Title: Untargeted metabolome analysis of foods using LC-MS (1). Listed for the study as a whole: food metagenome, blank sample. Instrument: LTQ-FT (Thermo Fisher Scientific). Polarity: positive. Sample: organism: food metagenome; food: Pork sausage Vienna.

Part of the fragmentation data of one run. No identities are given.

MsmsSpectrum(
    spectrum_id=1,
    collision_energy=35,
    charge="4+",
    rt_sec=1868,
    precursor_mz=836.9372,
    mz=[791.197, 1012.971, 1022.466, 1054.614, 1818.422, 1912.900, 1922.816, 1937.501, 1948.035, 1973.023, 1977.763],
    ab=[100, 8, 19, 41, 18, 17, 5, 10, 4, 6, 18]
)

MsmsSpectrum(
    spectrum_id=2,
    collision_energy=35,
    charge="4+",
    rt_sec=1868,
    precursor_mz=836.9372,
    mz=[742.986, 767.346, 790.915, 791.549, 1022.565, 1054.712, 1055.463, 1924.864, 1946.120, 1997.274],
    ab=[4, 5, 12, 100, 13, 38, 16, 4, 5, 7]
)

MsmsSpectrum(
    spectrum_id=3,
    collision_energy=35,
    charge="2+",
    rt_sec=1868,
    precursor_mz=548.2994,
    mz=[419.994, 438.341, 439.241, 477.792, 481.802, 482.592, 491.104, 511.950, 522.062, 582.758, 621.793, 641.682, 654.861, 658.499, 659.468, 687.699, 786.587, 803.696, 814.640, 883.590, 884.491, 911.685],
    ab=[9, 85, 9, 8, 17, 10, 61, 9, 13, 10, 10, 22, 55, 100, 28, 39, 34, 16, 18, 41, 12, 15]
)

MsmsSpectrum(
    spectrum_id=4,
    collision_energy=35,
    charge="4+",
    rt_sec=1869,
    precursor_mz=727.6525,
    mz=[624.639, 636.360, 657.044, 715.541, 880.702, 931.555, 1097.600, 1837.698, 1858.624, 1875.439, 1903.878, 1913.772, 1926.141, 1942.777, 1956.966, 1962.681, 1966.314, 1967.470, 1974.348, 1975.419, 1998.263, 1999.470],
    ab=[11, 10, 8, 7, 6, 9, 6, 100, 7, 6, 12, 37, 37, 9, 25, 6, 10, 14, 14, 33, 7, 93]
)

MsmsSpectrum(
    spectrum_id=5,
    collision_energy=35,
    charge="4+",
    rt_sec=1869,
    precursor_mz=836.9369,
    mz=[791.437, 990.008, 1022.339, 1054.709, 1055.360, 1818.476, 1884.308, 1912.693, 1921.202, 1940.412, 1970.406, 1983.122, 1989.319, 1998.230],
    ab=[100, 6, 12, 35, 11, 11, 9, 6, 36, 32, 10, 18, 39, 17]
)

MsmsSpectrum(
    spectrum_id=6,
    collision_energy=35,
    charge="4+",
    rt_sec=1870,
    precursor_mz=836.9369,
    mz=[742.844, 791.224, 791.972, 815.472, 989.810, 1012.712, 1021.909, 1022.518, 1054.629, 1929.662, 1958.975, 1993.596],
    ab=[4, 100, 5, 4, 6, 4, 7, 11, 52, 8, 7, 4]
)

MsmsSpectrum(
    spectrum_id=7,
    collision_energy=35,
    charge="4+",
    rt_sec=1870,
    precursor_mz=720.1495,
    mz=[559.842, 592.254, 657.167, 689.537, 691.280, 773.016, 837.566, 870.364, 921.328, 922.066, 936.093, 1843.998, 1884.375, 1929.767, 1932.078, 1943.062, 1949.170, 1954.236, 1958.351, 1979.857, 1991.366, 1994.525],
    ab=[12, 35, 13, 16, 22, 21, 17, 15, 32, 20, 17, 95, 15, 52, 13, 47, 16, 19, 15, 36, 100, 89]
)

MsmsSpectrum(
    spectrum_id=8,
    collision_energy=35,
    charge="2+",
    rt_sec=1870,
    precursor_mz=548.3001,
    mz=[310.164, 438.396, 439.471, 442.616, 456.690, 482.051, 490.813, 491.417, 505.026, 506.125, 533.302, 535.751, 539.702, 626.454, 654.708, 658.403, 659.601, 786.426, 883.563, 884.635, 911.512, 912.574],
    ab=[15, 87, 14, 24, 24, 12, 30, 22, 13, 15, 12, 14, 19, 9, 38, 100, 36, 42, 16, 12, 26, 11]
)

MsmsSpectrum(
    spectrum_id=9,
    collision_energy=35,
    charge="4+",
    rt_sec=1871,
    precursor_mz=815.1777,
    mz=[690.075, 742.725, 767.000, 767.744, 791.375, 919.369, 957.389, 984.039, 989.663, 1022.122, 1022.826, 1790.922, 1860.172, 1893.999, 1930.850, 1940.621, 1942.278, 1976.461, 1977.352, 1983.786, 1987.301, 1995.123],
    ab=[9, 10, 41, 19, 16, 12, 9, 14, 18, 36, 18, 100, 36, 8, 16, 17, 56, 18, 22, 9, 20, 36]
)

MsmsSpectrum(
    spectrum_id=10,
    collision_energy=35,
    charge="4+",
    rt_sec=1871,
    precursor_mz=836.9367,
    mz=[790.891, 791.500, 792.551, 1022.207, 1054.709, 1055.479, 1848.389, 1922.338, 1924.678, 1947.666, 1949.940, 1952.592, 1960.186, 1969.551, 1970.602],
    ab=[15, 100, 5, 10, 36, 19, 11, 8, 6, 7, 6, 16, 5, 5, 7]
)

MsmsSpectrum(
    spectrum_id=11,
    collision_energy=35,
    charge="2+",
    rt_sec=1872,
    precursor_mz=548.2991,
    mz=[310.240, 408.868, 438.357, 439.347, 442.565, 456.272, 479.567, 491.056, 539.344, 587.003, 649.953, 654.848, 658.392, 659.520, 687.720, 694.184, 786.496, 787.603, 883.619, 884.510, 911.609, 912.734],
    ab=[14, 6, 71, 10, 15, 8, 7, 57, 8, 6, 6, 30, 100, 30, 15, 7, 33, 11, 14, 14, 31, 13]
)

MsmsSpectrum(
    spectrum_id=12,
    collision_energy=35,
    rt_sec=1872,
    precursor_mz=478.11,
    mz=[179.079, 308.161, 331.122, 349.013, 403.160, 436.532, 467.052, 468.414, 469.246],
    ab=[22, 22, 6, 100, 11, 6, 5, 7, 6]
)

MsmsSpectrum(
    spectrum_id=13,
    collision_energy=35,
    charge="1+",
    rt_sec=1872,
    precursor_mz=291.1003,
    mz=[144.998, 145.997, 161.910, 162.973, 229.090, 246.090, 273.179, 274.120, 275.143],
    ab=[36, 38, 100, 69, 6, 5, 8, 12, 9]
)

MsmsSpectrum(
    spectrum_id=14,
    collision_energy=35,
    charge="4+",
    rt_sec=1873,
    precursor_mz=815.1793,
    mz=[746.139, 767.032, 767.911, 773.384, 791.249, 958.498, 965.340, 1022.049, 1022.926, 1884.670, 1894.678, 1899.695, 1939.991, 1943.591, 1951.045, 1970.602, 1976.294, 1978.846, 1983.928, 1988.560, 1997.735, 1999.532],
    ab=[5, 34, 6, 6, 15, 9, 5, 8, 14, 44, 48, 8, 19, 11, 5, 21, 18, 5, 100, 9, 27, 13]
)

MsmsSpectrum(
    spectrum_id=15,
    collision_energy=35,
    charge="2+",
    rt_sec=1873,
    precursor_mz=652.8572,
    mz=[407.309, 463.229, 547.068, 550.448, 551.472, 552.512, 569.082, 595.760, 596.477, 617.668, 629.175, 724.023, 738.509, 755.452, 756.536, 760.910, 762.793, 898.562, 899.568, 995.750, 1136.772, 1137.781],
    ab=[14, 8, 13, 91, 22, 7, 34, 34, 8, 27, 7, 9, 15, 100, 44, 6, 8, 30, 10, 13, 40, 21]
)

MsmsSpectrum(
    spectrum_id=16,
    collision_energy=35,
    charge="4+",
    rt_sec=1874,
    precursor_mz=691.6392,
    mz=[544.240, 576.170, 576.831, 608.900, 684.059, 715.435, 735.560, 815.934, 832.601, 883.793, 1025.498, 1776.682, 1884.902, 1932.636, 1938.664, 1954.262, 1965.257, 1967.804, 1982.103, 1983.044, 1992.828, 1998.756],
    ab=[7, 6, 6, 13, 9, 8, 15, 12, 8, 21, 9, 9, 30, 11, 100, 7, 66, 19, 33, 7, 5, 55]
)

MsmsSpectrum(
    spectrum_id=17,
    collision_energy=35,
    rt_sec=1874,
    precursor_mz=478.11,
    mz=[162.071, 178.983, 308.182, 331.122, 349.039, 403.259, 460.267],
    ab=[4, 16, 21, 8, 100, 16, 5]
)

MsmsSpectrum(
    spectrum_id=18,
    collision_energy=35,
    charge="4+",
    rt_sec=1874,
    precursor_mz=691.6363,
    mz=[479.595, 511.873, 609.006, 624.571, 663.135, 684.184, 715.781, 735.778, 832.342, 864.364, 883.673, 884.359, 1025.365, 1808.961, 1905.285, 1942.442, 1949.094, 1976.399, 1977.127, 1977.786, 1994.499, 1997.569],
    ab=[21, 15, 13, 15, 13, 16, 14, 29, 21, 25, 44, 15, 11, 12, 13, 37, 12, 23, 11, 46, 100, 48]
)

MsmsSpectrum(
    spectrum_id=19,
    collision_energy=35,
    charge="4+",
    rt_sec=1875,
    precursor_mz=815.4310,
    mz=[743.021, 762.739, 767.271, 791.307, 863.167, 1022.209, 1023.466, 1642.386, 1913.899, 1915.427, 1923.551, 1956.553, 1967.487, 1969.669, 1970.286, 1975.813, 1978.740, 1980.299, 1981.717, 1982.834, 1990.107, 1997.838],
    ab=[5, 4, 19, 16, 8, 9, 5, 15, 8, 11, 6, 4, 100, 9, 32, 9, 20, 6, 15, 25, 6, 6]
)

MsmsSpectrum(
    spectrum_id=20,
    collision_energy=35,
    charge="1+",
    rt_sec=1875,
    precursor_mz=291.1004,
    mz=[145.008, 161.996, 273.044, 274.174],
    ab=[50, 100, 9, 10]
)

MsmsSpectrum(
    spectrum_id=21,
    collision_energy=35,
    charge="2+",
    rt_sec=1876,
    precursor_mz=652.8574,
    mz=[310.128, 407.337, 547.149, 550.384, 551.389, 568.881, 569.488, 570.163, 595.429, 596.039, 617.566, 738.633, 755.443, 756.468, 757.493, 760.439, 898.627, 899.676, 995.659, 996.650, 1136.625, 1137.603],
    ab=[9, 15, 19, 91, 30, 17, 12, 7, 20, 8, 31, 15, 100, 44, 10, 15, 20, 11, 13, 12, 28, 26]
)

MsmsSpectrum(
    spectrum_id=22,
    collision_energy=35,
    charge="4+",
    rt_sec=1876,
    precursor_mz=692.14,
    mz=[544.555, 576.143, 576.924, 600.449, 608.984, 663.445, 683.969, 715.458, 735.384, 800.403, 832.444, 864.260, 883.781, 884.476, 1025.570, 1879.010, 1895.453, 1913.549, 1931.424, 1962.679, 1964.338, 1986.694],
    ab=[30, 49, 53, 38, 42, 54, 67, 28, 46, 28, 37, 40, 93, 45, 58, 43, 26, 100, 33, 39, 40, 31]
)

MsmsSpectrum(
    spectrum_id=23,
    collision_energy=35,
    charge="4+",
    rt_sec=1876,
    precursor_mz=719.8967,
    mz=[604.314, 624.535, 657.148, 689.342, 773.066, 805.411, 837.763, 870.042, 888.280, 921.618, 1843.807, 1847.339, 1868.926, 1948.088, 1962.149, 1964.279, 1966.222, 1969.530, 1978.545, 1982.932, 1993.380, 1999.077],
    ab=[6, 7, 7, 8, 16, 8, 12, 8, 7, 31, 7, 100, 9, 11, 7, 30, 16, 12, 6, 12, 13, 8]
)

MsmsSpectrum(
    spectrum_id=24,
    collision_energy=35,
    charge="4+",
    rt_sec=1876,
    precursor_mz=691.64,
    mz=[544.168, 576.480, 600.365, 609.119, 663.052, 678.063, 684.032, 715.518, 735.327, 815.467, 832.425, 864.581, 883.771, 1025.249, 1839.989, 1886.371, 1927.029, 1955.031, 1963.649, 1976.738, 1987.961, 1999.405],
    ab=[44, 39, 18, 29, 17, 18, 23, 25, 35, 24, 32, 20, 100, 23, 16, 32, 18, 16, 24, 27, 23, 56]
)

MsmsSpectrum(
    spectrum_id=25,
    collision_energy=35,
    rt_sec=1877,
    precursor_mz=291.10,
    mz=[144.994, 162.037, 273.079, 274.099],
    ab=[40, 100, 16, 9]
)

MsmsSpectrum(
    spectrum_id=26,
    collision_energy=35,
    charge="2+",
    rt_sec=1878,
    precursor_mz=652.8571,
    mz=[407.255, 547.118, 550.452, 551.443, 569.005, 569.647, 590.932, 595.351, 596.273, 617.854, 738.217, 755.482, 756.519, 757.363, 762.795, 769.850, 788.235, 898.607, 995.631, 996.895, 1136.772, 1137.725],
    ab=[8, 17, 88, 28, 19, 11, 8, 17, 9, 23, 9, 100, 28, 9, 9, 13, 9, 29, 21, 10, 40, 19]
)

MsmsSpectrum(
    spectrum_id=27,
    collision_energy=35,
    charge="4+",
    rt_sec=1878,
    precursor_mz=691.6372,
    mz=[511.979, 544.326, 576.760, 600.246, 608.926, 663.241, 800.322, 815.523, 832.850, 864.343, 883.922, 1853.127, 1921.733, 1927.240, 1948.334, 1955.264, 1971.161, 1973.644, 1980.751, 1983.646, 1984.885, 1989.556],
    ab=[25, 29, 62, 25, 39, 27, 23, 26, 25, 46, 69, 23, 69, 46, 25, 26, 100, 72, 24, 36, 88, 28]
)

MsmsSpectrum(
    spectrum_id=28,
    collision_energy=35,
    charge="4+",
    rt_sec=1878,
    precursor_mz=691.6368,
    mz=[511.898, 544.385, 576.255, 600.428, 609.008, 663.155, 684.015, 715.424, 735.497, 767.513, 768.246, 800.198, 815.767, 832.871, 864.032, 864.756, 883.814, 884.528, 1025.476, 1752.371, 1947.718, 1982.248],
    ab=[25, 40, 27, 32, 60, 29, 45, 37, 54, 29, 21, 28, 21, 29, 18, 16, 100, 36, 37, 38, 18, 19]
)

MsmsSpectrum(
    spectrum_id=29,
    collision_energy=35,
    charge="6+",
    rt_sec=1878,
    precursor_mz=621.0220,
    mz=[464.068, 474.490, 516.619, 520.143, 520.903, 576.287, 610.308, 632.320, 666.245, 688.442, 695.742, 724.913, 746.764, 779.946, 830.774, 914.775, 915.625, 1896.959, 1947.076, 1973.345, 1987.673, 1996.318],
    ab=[9, 17, 10, 18, 7, 100, 51, 27, 19, 7, 7, 10, 15, 9, 47, 56, 11, 19, 7, 11, 49, 7]
)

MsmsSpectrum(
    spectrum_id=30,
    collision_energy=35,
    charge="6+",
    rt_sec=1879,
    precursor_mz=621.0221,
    mz=[456.674, 474.597, 516.542, 520.188, 554.380, 576.438, 610.387, 611.088, 632.353, 633.042, 666.588, 688.575, 746.343, 830.738, 831.633, 914.498, 915.360, 1788.389, 1922.882, 1949.058, 1966.678, 1975.478],
    ab=[8, 23, 33, 24, 12, 100, 49, 13, 17, 10, 8, 23, 8, 60, 14, 24, 45, 22, 10, 11, 43, 14]
)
